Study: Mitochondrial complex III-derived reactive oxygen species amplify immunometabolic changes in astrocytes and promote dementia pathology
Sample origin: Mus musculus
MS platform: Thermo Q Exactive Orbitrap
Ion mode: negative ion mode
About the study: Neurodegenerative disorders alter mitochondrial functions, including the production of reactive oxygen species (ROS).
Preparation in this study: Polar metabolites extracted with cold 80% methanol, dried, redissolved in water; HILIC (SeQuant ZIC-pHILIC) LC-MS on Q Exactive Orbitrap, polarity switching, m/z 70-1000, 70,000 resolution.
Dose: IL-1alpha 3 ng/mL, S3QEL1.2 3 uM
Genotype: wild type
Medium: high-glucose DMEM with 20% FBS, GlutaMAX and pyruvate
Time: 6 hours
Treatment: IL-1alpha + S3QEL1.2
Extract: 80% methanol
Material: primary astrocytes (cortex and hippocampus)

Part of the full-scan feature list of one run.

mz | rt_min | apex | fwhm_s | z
173.025 | 2.10 | 7.8e4 | 8 | -
484.364 | 2.10 | 7.5e4 | 16 | -
267.196 | 2.10 | 4.4e4 | 15 | -
584.383 | 2.10 | 3.8e4 | 20 | -
289.087 | 2.10 | 3.4e4 | 11 | -
141.056 | 2.10 | 3.1e4 | 213 | -
335.223 | 2.10 | 3.1e4 | 11 | -
293.176 | 2.12 | 2.7e5 | 12 | 1
351.127 | 2.12 | 7.3e4 | 12 | -
223.170 | 2.12 | 7.3e4 | 11 | -
566.382 | 2.12 | 4.8e4 | 23 | -
255.197 | 2.12 | 4.8e4 | 15 | -
255.124 | 2.12 | 3.9e4 | 18 | -
145.062 | 2.12 | 3.5e4 | 56 | -
241.181 | 2.14 | 1.3e5 | 13 | -
528.309 | 2.14 | 5.9e4 | 22 | -
229.054 | 2.14 | 5.5e4 | 7 | -
296.044 | 2.14 | 5.1e4 | 10 | -
239.165 | 2.14 | 4.8e4 | 13 | -
231.033 | 2.14 | 3.7e4 | 9 | -
243.160 | 2.14 | 3.3e4 | 16 | -
192.067 | 2.14 | 3.2e4 | 13 | -
584.356 | 2.16 | 7.5e4 | 20 | -
568.362 | 2.16 | 5.6e4 | 21 | -
558.333 | 2.16 | 5.2e4 | 22 | -
371.015 | 2.16 | 4.1e4 | 10 | -
279.196 | 2.16 | 3.7e4 | 13 | -
97.029 | 2.16 | 3.0e4 | 88 | -
602.346 | 2.18 | 1.7e5 | 21 | 1
482.294 | 2.18 | 1.5e5 | 18 | -
155.027 | 2.18 | 1.3e5 | 11 | -
197.155 | 2.18 | 1.1e5 | 12 | -
464.314 | 2.18 | 1.0e5 | 26 | 1
492.346 | 2.18 | 9.4e4 | 24 | -
313.238 | 2.18 | 8.3e4 | 24 | -
604.362 | 2.18 | 7.3e4 | 18 | -
458.349 | 2.18 | 6.1e4 | 18 | -
283.191 | 2.18 | 5.6e4 | 13 | -
526.293 | 2.18 | 5.4e4 | 20 | -
241.108 | 2.18 | 4.6e4 | 11 | -
365.139 | 2.18 | 4.2e4 | 13 | -
140.072 | 2.18 | 3.7e4 | 31 | -
583.381 | 2.20 | 2.0e5 | 24 | -
578.346 | 2.20 | 9.0e4 | 21 | -
181.054 | 2.20 | 5.7e4 | 7 | -
179.046 | 2.20 | 4.2e4 | 19 | -
341.160 | 2.20 | 4.1e4 | 9 | -
413.200 | 2.20 | 3.6e4 | 10 | -
259.137 | 2.20 | 3.5e4 | 11 | -
185.155 | 2.22 | 2.3e5 | 12 | 1
269.139 | 2.22 | 7.8e4 | 16 | -
538.351 | 2.22 | 7.1e4 | 23 | -
165.019 | 2.22 | 3.0e4 | 34 | -
441.104 | 2.24 | 1.7e5 | 21 | 1
215.165 | 2.24 | 9.9e4 | 15 | -
244.137 | 2.24 | 6.6e4 | 11 | -
582.342 | 2.24 | 6.6e4 | 22 | -
227.165 | 2.24 | 4.7e4 | 14 | -
249.149 | 2.24 | 4.0e4 | 12 | -
532.298 | 2.24 | 3.7e4 | 21 | -
556.324 | 2.26 | 1.5e5 | 21 | 1
462.299 | 2.26 | 1.0e5 | 25 | -
524.278 | 2.26 | 8.6e4 | 21 | -
540.331 | 2.26 | 6.8e4 | 17 | -
566.347 | 2.26 | 4.6e4 | 16 | -
483.298 | 2.26 | 4.3e4 | 18 | -
367.064 | 2.28 | 3.5e5 | 11 | 1
530.302 | 2.28 | 9.8e4 | 24 | -
201.022 | 2.28 | 9.5e4 | 5 | -
315.254 | 2.28 | 9.1e4 | 28 | -
480.310 | 2.28 | 8.7e4 | 25 | 1
401.087 | 2.28 | 5.6e4 | 12 | -
460.289 | 2.28 | 3.2e4 | 23 | -
183.139 | 2.28 | 3.2e4 | 16 | -
540.367 | 2.28 | 2.9e4 | 14 | -
500.278 | 2.30 | 1.9e5 | 21 | 1
552.331 | 2.30 | 1.8e5 | 21 | 1
554.310 | 2.30 | 2.9e4 | 12 | -
478.294 | 2.32 | 1.1e5 | 26 | 1
165.030 | 2.32 | 5.0e4 | 19 | -
179.071 | 2.32 | 4.2e4 | 9 | -
379.216 | 2.32 | 3.5e4 | 11 | -
248.990 | 2.32 | 3.2e4 | 5 | -
385.075 | 2.32 | 3.1e4 | 12 | -
213.150 | 2.34 | 1.9e5 | 16 | 1
169.123 | 2.34 | 9.0e4 | 14 | -
285.207 | 2.34 | 5.7e4 | 19 | -
436.283 | 2.37 | 1.3e5 | 25 | 1
293.645 | 2.37 | 7.9e4 | 20 | 2
526.315 | 2.37 | 7.1e4 | 21 | 1
253.144 | 2.37 | 6.2e4 | 13 | -
452.278 | 2.41 | 7.4e4 | 23 | 1
249.032 | 2.43 | 7.0e4 | 10 | -
199.007 | 2.43 | 4.9e4 | 13 | -
167.108 | 2.43 | 3.3e4 | 11 | -
144.045 | 2.45 | 4.7e4 | 11 | -
254.031 | 2.47 | 9.5e4 | 9 | -
483.169 | 2.47 | 8.3e4 | 14 | 1
187.134 | 2.49 | 9.7e4 | 13 | -
270.117 | 2.49 | 6.9e4 | 11 | 1
121.041 | 2.49 | 3.5e4 | 44 | -
377.200 | 2.49 | 3.4e4 | 13 | -
329.233 | 2.49 | 3.0e4 | 34 | -
270.025 | 2.51 | 1.3e5 | 10 | -
351.218 | 2.53 | 1.0e5 | 14 | 1
199.134 | 2.53 | 5.9e4 | 15 | -
155.108 | 2.53 | 4.8e4 | 18 | -
387.194 | 2.53 | 3.9e4 | 12 | -
150.002 | 2.53 | 3.2e4 | 155 | -
280.622 | 2.56 | 4.4e4 | 15 | 2
329.190 | 2.58 | 1.2e5 | 14 | 1
201.113 | 2.58 | 6.7e4 | 13 | -
248.080 | 2.58 | 3.6e4 | 17 | -
279.629 | 2.58 | 3.4e4 | 17 | -
277.017 | 2.62 | 5.9e4 | 12 | -
183.004 | 2.64 | 3.2e4 | 12 | -
271.985 | 2.66 | 4.4e4 | 10 | -
215.165 | 2.68 | 1.2e5 | 16 | -
522.284 | 2.68 | 4.5e4 | 27 | -
173.118 | 2.71 | 6.6e4 | 13 | -
524.299 | 2.71 | 3.6e4 | 30 | -
619.289 | 2.71 | 3.5e4 | 23 | -
599.320 | 2.71 | 3.4e4 | 28 | -
211.097 | 2.73 | 1.5e5 | 12 | -
141.092 | 2.73 | 5.0e4 | 27 | -
239.033 | 2.75 | 8.0e4 | 9 | -
214.988 | 2.75 | 2.9e4 | 8 | -
226.018 | 2.79 | 1.3e5 | 10 | -
351.033 | 2.84 | 1.6e5 | 10 | 1
185.118 | 2.84 | 7.8e4 | 25 | -
168.103 | 2.86 | 5.1e4 | 8 | -
281.059 | 2.88 | 1.5e5 | 13 | 2
329.170 | 2.88 | 5.4e4 | 11 | 2
301.157 | 2.90 | 9.9e4 | 12 | 1
201.150 | 2.90 | 9.2e4 | 8 | -
278.153 | 2.90 | 4.1e4 | 5 | -
159.103 | 2.92 | 2.8e5 | 5 | -
171.103 | 2.92 | 1.3e5 | 29 | 1
183.102 | 2.92 | 1.2e5 | 8 | -
175.097 | 2.92 | 1.0e5 | 5 | -
188.039 | 2.92 | 7.1e4 | 5 | -
203.002 | 2.92 | 7.1e4 | 11 | -
347.244 | 2.92 | 5.3e4 | 5 | -
245.139 | 2.92 | 5.0e4 | 7 | -
255.631 | 2.92 | 4.3e4 | 7 | -
335.223 | 2.92 | 4.1e4 | 7 | -
196.098 | 2.92 | 4.0e4 | 5 | -
127.076 | 2.92 | 3.5e4 | 172 | -
213.113 | 2.92 | 3.1e4 | 9 | -
229.144 | 2.92 | 3.1e4 | 9 | -
448.307 | 2.95 | 4.0e5 | 12 | 1
145.087 | 2.95 | 8.7e4 | 7 | -
272.124 | 2.95 | 6.2e4 | 11 | 2
333.207 | 2.95 | 3.2e4 | 8 | -
122.072 | 2.97 | 1.1e5 | 11 | -
273.133 | 2.97 | 3.5e4 | 14 | -
100.986 | 3.01 | 5.0e4 | 275 | -
167.837 | 3.01 | 3.5e4 | 192 | -
514.284 | 3.03 | 4.8e4 | 23 | -
112.981 | 3.08 | 8.5e4 | 13 | -
239.997 | 3.10 | 6.1e4 | 20 | -
211.010 | 3.10 | 5.7e4 | 18 | -
137.940 | 3.12 | 3.5e4 | 96 | -
112.992 | 3.12 | 3.0e4 | 18 | -
113.017 | 3.12 | 3.0e4 | 9 | -
248.960 | 3.14 | 4.5e4 | 13 | -
152.978 | 3.14 | 3.7e4 | 17 | -
172.991 | 3.16 | 3.9e5 | 15 | 1
194.988 | 3.16 | 1.3e5 | 19 | -
226.978 | 3.16 | 1.2e5 | 15 | -
170.944 | 3.16 | 9.5e4 | 17 | -
182.046 | 3.18 | 3.4e5 | 24 | 1
197.963 | 3.18 | 1.4e5 | 15 | -
101.981 | 3.18 | 4.0e4 | 44 | -
74.962 | 3.20 | 3.4e4 | 188 | -
112.982 | 3.25 | 9.7e4 | 14 | -
165.979 | 3.25 | 6.6e4 | 15 | -
163.040 | 3.31 | 2.1e5 | 32 | -
118.904 | 3.37 | 8.5e4 | 19 | -
116.907 | 3.37 | 8.0e4 | 21 | -
160.897 | 3.40 | 3.7e4 | 21 | -
121.041 | 3.44 | 1.0e5 | 26 | -
162.894 | 3.44 | 3.2e4 | 21 | -
115.076 | 3.50 | 3.0e5 | 57 | 1
183.102 | 3.55 | 1.0e5 | 40 | -
304.078 | 3.55 | 6.1e4 | 26 | -
277.059 | 3.59 | 3.0e5 | 25 | 1
241.083 | 3.61 | 1.7e5 | 24 | 1
301.104 | 3.61 | 9.7e4 | 25 | 1
94.925 | 3.68 | 7.9e4 | 108 | -
165.078 | 3.70 | 5.2e4 | 22 | -
98.949 | 3.72 | 1.0e5 | 15 | -
182.988 | 3.72 | 4.5e4 | 183 | -
100.946 | 3.72 | 3.9e4 | 13 | -
92.928 | 3.74 | 1.3e5 | 97 | -
121.041 | 3.74 | 3.4e4 | 23 | -
149.061 | 3.77 | 1.3e5 | 37 | 1
188.986 | 3.81 | 2.4e5 | 16 | 1
222.937 | 3.83 | 6.3e4 | 99 | -
156.965 | 3.97 | 4.6e4 | 103 | -
